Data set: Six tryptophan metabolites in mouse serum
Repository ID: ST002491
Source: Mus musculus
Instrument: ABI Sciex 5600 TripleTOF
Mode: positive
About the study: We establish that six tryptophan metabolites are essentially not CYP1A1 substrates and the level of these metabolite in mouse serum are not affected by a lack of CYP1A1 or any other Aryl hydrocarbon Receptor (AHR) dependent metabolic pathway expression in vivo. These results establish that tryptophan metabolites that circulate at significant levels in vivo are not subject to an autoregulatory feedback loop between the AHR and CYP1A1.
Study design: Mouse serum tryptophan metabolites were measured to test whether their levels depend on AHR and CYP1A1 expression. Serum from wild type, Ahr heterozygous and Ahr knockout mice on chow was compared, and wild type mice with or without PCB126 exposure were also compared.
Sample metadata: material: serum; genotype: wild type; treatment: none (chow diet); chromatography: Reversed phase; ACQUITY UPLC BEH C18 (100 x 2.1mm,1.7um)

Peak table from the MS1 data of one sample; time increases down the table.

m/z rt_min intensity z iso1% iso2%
336.127 3.54 3.5e2 - - -
322.149 3.54 2.9e2 - - -
371.101 3.54 1.7e2 - - -
122.096 3.54 1.5e2 - - -
72.937 3.54 1.3e2 - - -
275.161 3.54 8.4e1 - - -
114.090 3.58 2.0e2 - - -
255.060 3.58 1.8e2 - - -
257.147 3.58 1.5e2 - - -
332.096 3.58 1.3e2 - - -
55.012 3.58 6.0e1 - - -
279.134 3.63 1.2e3 - - -
155.070 3.63 1.1e3 - - -
201.074 3.63 1.1e2 - - -
320.137 3.67 1.6e2 - - -
313.146 3.67 1.4e2 - - -
249.184 3.67 1.3e2 - - -
384.309 3.67 6.9e1 - - -
254.137 3.76 3.4e2 - - -
72.080 3.76 1.6e2 - - -
161.094 3.76 1.5e2 - - -
202.950 3.76 4.8e1 - - -
165.054 3.80 1.2e3 - - -
199.057 3.80 2.4e2 - - -
182.962 3.80 6.2e1 - - -
144.100 3.80 4.8e1 - - -
243.083 3.84 5.9e2 - - -
197.078 3.84 4.9e2 - - -
341.095 3.84 3.7e2 - - -
162.076 3.84 3.2e2 - - -
203.091 3.84 2.9e2 - - -
128.951 3.84 2.3e2 - - -
142.939 3.84 1.3e2 - - -
255.083 3.84 8.2e1 - - -
245.078 3.84 7.0e1 - - -
60.044 3.89 6.0e1 - - -
321.143 3.93 2.3e2 - - -
160.094 3.97 6.4e2 - - -
157.082 3.97 3.0e2 - - -
91.054 3.97 2.7e2 - - -
